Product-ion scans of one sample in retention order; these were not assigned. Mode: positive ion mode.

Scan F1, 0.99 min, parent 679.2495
m/z int
236.1272 9
328.9800 7
337.1056 50
337.1536 8
338.1105 9
342.9709 8
365.1365 100
366.1404 40
389.0173 8
475.0208 8

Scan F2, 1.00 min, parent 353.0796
m/z int
151.0951 35
154.0495 40
170.0736 35
183.1024 36
215.0130 36
271.0183 40
296.0804 40
314.0743 40
334.8868 37
353.0791 100

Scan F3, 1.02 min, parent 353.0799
m/z int
156.0744 45
157.0822 43
163.0750 44
191.1181 41
235.0715 49
285.0816 44
308.2396 45
345.6600 54
351.1920 39
353.0748 100

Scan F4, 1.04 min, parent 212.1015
m/z int
76.0817 6
96.9365 6
105.0348 40
106.0399 12
136.8369 6
145.0344 5
149.0611 100
150.0651 19
191.0741 6
200.1060 5

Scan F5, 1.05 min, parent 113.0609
m/z int
79.0562 12
80.0153 14
85.0662 22
86.0628 2
95.0512 13
96.0539 8
113.0610 100

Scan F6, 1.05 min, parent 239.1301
m/z int
89.0625 25
105.0337 50
113.0614 24
124.0761 23
155.9852 19
163.0754 100
164.0771 26
177.1004 25
203.1134 32
220.0944 20

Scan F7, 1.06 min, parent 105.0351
m/z int
99.0282 36
105.0366 100

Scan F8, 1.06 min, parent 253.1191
m/z int
118.0896 39
136.0707 20
168.0680 26
170.0608 22
174.0764 20
193.1711 23
207.1693 20
235.1023 34
250.8283 24
253.1190 100

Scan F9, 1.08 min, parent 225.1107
m/z int
97.9944 38
114.0485 51
139.0760 42
143.1114 43
151.1120 68
165.0562 38
167.1005 39
169.0850 42
209.1196 44
225.1119 100

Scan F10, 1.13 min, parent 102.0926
m/z int
79.0156 18
88.0206 14
91.0332 6
97.0266 29
97.1069 10
100.0377 14
102.0915 100

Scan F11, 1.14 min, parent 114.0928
m/z int
76.8989 12
77.9905 13
95.0484 10
96.0462 15
106.1098 14
114.0927 100

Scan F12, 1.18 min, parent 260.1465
m/z int
109.0644 30
125.0994 28
143.1060 29
171.0860 100
180.0906 92
181.0934 22
199.0655 41
202.0851 22
215.0365 35
217.0757 29

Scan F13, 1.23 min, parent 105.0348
m/z int
84.9892 17
105.0338 100

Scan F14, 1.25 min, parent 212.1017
m/z int
99.9403 4
105.0342 36
106.0381 6
117.0680 4
123.0884 4
149.0607 100
150.0639 13
151.0691 4
167.0703 5
190.0591 4

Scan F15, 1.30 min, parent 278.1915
m/z int
99.0499 21
113.1014 24
117.0700 27
129.0720 21
201.0943 19
218.1081 19
223.1601 20
233.1310 56
258.0735 23
278.1916 100

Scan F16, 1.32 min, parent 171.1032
m/z int
84.9891 65
109.0996 58
113.0550 50
121.0391 52
125.0589 52
127.0785 54
150.0445 62
153.0916 94
160.0054 51
171.1011 100

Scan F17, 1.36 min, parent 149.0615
m/z int
88.0121 2
93.0733 3
105.0353 19
106.0321 3
107.1435 4
113.0594 3
131.0697 5
132.0021 3
142.9927 4
149.0623 100

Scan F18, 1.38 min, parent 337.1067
m/z int
140.0791 2
151.0985 2
166.1205 2
169.0567 2
179.0782 2
181.0845 12
183.0974 3
256.0916 2
257.1109 2
337.1067 100

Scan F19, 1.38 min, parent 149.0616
m/z int
85.0204 4
102.0219 3
105.0348 19
105.0538 3
106.0354 4
107.0868 3
108.8964 3
131.9998 3
133.9643 3
149.0613 100

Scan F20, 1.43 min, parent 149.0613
m/z int
105.0341 10
106.0414 3
112.0869 2
113.0592 2
113.9672 2
119.8697 2
123.8901 2
137.1603 2
145.8999 2
149.0612 100

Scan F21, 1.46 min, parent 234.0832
m/z int
95.0512 22
107.0908 19
154.0743 17
178.0937 23
183.1402 17
193.0861 17
199.1007 19
205.1656 18
215.0556 17
234.0822 100

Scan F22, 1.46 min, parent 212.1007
m/z int
85.0680 5
92.0900 5
94.0750 5
105.0349 37
106.0362 9
123.0441 8
149.0607 100
150.0640 17
151.1090 5
195.0700 8

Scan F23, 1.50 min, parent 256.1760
m/z int
89.0606 8
133.0859 35
151.0981 11
163.0766 15
163.1494 8
171.0341 9
177.1141 12
195.1145 7
233.0368 7
239.1500 100

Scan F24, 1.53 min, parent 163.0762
m/z int
102.0578 21
105.0322 53
106.0380 17
124.0295 24
139.9800 16
142.1237 16
151.0323 23
154.9911 17
160.0758 24
163.0763 100

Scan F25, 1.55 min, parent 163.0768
m/z int
81.0714 21
105.0356 25
127.0408 24
139.0643 21
139.9819 23
141.0711 24
144.1166 19
151.0274 28
151.0641 18
163.0768 100

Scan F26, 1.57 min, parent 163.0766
m/z int
99.0886 21
105.0341 85
117.0877 22
129.0929 23
131.0033 21
139.9871 21
141.0238 22
143.9591 20
145.0921 20
163.0781 100

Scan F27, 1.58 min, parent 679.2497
m/z int
164.0869 7
210.9949 7
269.1628 7
337.1067 71
337.1552 9
338.1120 17
365.1356 100
366.1422 32
403.0526 7
632.0571 8

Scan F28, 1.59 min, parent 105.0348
m/z int
104.1104 18
105.0337 100
105.0699 5
105.1250 12

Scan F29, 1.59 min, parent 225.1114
m/z int
85.0643 27
97.0637 28
139.0549 31
145.0176 28
183.0971 32
185.0848 29
191.1436 28
203.0440 38
207.1395 38
225.1136 100

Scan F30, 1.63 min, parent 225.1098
m/z int
127.0767 19
131.0852 22
135.0845 25
162.0915 21
167.1040 23
171.0341 24
181.1360 23
189.0889 23
207.1016 24
225.1086 100

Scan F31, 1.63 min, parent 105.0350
m/z int
101.5283 20
105.0344 100

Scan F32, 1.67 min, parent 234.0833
m/z int
105.0357 43
139.0736 77
157.0893 44
173.1333 46
189.0816 49
199.0977 50
201.0209 48
204.0763 42
212.0733 44
234.0827 100

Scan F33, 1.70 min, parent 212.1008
m/z int
105.0333 28
149.0608 100
150.0653 14
152.0575 4
153.0920 6
171.1251 3
180.0541 4
191.0668 4
195.1002 5
195.1196 3

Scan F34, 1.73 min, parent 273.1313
m/z int
91.0571 14
99.0559 16
141.0936 14
151.0665 17
162.9888 17
214.0524 17
215.0915 32
238.0925 14
239.1027 16
273.1311 100

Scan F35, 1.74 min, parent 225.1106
m/z int
79.0562 18
95.0531 20
133.1004 20
141.0947 23
163.0700 18
167.1132 20
179.0740 21
207.0992 28
209.1519 21
225.1098 100

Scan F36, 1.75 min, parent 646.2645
m/z int
106.0380 15
149.0609 100
150.0623 25
315.0829 16
315.1236 73
316.1242 23
332.1506 49
337.1037 25
389.0842 16
498.5984 14

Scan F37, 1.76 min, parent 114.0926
m/z int
83.9933 5
88.8737 4
96.0822 4
97.0646 5
111.0287 3
111.9039 3
114.0923 100

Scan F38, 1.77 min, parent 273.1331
m/z int
114.0910 20
121.1092 21
149.0601 20
181.0265 19
215.0922 33
233.0492 22
245.0596 18
253.1508 23
254.1449 19
273.1322 100

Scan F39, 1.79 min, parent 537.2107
m/z int
183.1000 4
218.1359 4
223.0923 13
225.1108 27
251.0363 4
336.1364 5
337.1059 100
338.1070 29
365.1394 4
453.8980 5

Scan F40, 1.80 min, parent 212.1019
m/z int
85.0259 7
105.0344 43
105.0531 8
106.0383 9
118.0292 6
149.0615 100
150.0619 20
153.0940 9
181.0828 6
193.0856 6

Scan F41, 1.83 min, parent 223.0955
m/z int
112.9959 6
119.0572 6
135.0454 7
164.1075 8
165.0332 6
181.0800 7
205.0819 8
205.1685 7
207.1053 6
223.0956 100

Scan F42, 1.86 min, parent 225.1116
m/z int
103.0745 100
107.0846 88
116.0742 91
123.1170 92
143.0376 93
160.0759 85
182.0363 95
189.0927 92
189.1283 80
207.0792 95

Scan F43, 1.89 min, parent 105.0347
m/z int
80.0189 50
105.0336 100

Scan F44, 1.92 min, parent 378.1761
m/z int
141.0924 27
181.0865 59
195.1043 27
195.1265 30
199.0961 100
200.1033 41
223.0970 33
300.1204 30
376.2137 36
378.1803 28

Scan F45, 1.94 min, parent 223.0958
m/z int
94.0749 15
161.1300 16
173.0627 12
176.0726 11
182.9894 11
183.1024 14
187.0724 11
207.1348 16
213.0792 11
223.0963 100

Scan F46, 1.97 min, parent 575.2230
m/z int
149.0603 38
261.1131 28
262.1177 40
337.1070 57
338.1078 25
357.0583 23
365.1393 100
366.1410 43
458.1385 27
573.1479 24

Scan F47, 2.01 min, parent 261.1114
m/z int
99.0499 22
143.1117 33
162.9913 24
171.0624 23
221.0757 22
225.1065 22
225.1513 32
242.1729 27
251.0923 38
261.1141 100

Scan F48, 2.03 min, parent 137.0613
m/z int
91.0543 7
96.9659 5
109.0644 9
119.0507 6
120.0483 7
121.0392 7
122.0355 15
122.0561 6
137.0605 100

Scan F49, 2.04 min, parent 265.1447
m/z int
89.0612 63
98.9787 71
105.0720 60
111.0769 64
125.0967 60
147.0813 60
175.1133 60
188.1181 67
205.1229 100
244.0989 68

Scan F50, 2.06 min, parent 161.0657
m/z int
97.0618 24
97.9648 32
99.0301 33
115.0772 69
133.1049 25
135.0592 35
139.0526 94
143.0744 53
144.0760 34
161.0665 100

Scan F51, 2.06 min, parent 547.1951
m/z int
187.1024 5
233.0791 21
267.1563 6
285.1421 5
296.0806 5
297.1282 5
335.1826 5
337.1054 100
338.1087 25
433.1550 5

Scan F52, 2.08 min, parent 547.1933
m/z int
195.0903 7
233.0786 18
234.0857 7
236.0740 6
337.1063 100
338.1125 22
339.1094 6
339.1420 6
368.1638 6
504.4119 6

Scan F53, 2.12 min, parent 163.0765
m/z int
89.0574 20
91.0437 22
98.9727 19
105.0334 86
105.0515 30
111.0830 23
121.9747 22
135.0798 27
144.0449 32
163.0775 100

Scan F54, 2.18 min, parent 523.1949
m/z int
185.0807 4
209.0809 13
226.1188 4
281.1374 7
337.1064 100
337.1436 5
338.1072 17
339.1111 7
339.1526 5
366.1478 5

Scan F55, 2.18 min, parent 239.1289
m/z int
105.0352 100
111.0790 37
117.0945 34
152.0724 27
163.0755 78
184.0722 29
203.1263 40
208.0917 28
221.1187 31
239.1275 36

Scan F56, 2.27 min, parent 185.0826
m/z int
113.0995 19
124.0850 22
125.0614 15
127.0757 19
151.0773 13
153.0568 19
154.0644 16
166.0538 12
169.0868 12
185.0795 100

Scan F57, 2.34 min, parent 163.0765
m/z int
95.0879 14
105.0356 46
122.0296 14
129.0900 11
131.0530 14
134.0537 12
135.0521 12
145.1037 13
152.0624 16
163.0766 100

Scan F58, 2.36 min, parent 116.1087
m/z int
81.0697 3
116.1082 100

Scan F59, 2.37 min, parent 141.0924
m/z int
81.0714 15
95.0856 13
97.0645 23
105.0700 18
113.0994 14
121.0480 16
123.0826 28
125.1057 13
141.0930 100

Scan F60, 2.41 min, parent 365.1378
m/z int
105.0516 13
160.1033 14
183.1063 15
193.0548 20
212.1427 15
251.1114 14
253.1189 16
293.1801 16
341.0151 13
365.1401 100

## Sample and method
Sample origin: Homo sapiens
Mass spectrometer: maXis
Preparation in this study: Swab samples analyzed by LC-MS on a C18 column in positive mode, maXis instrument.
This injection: method: C18 column, positive mode, maXis; material: skin swab, hand
Title: Surferbiome London
Keywords: surferbiome, american gut
Accession: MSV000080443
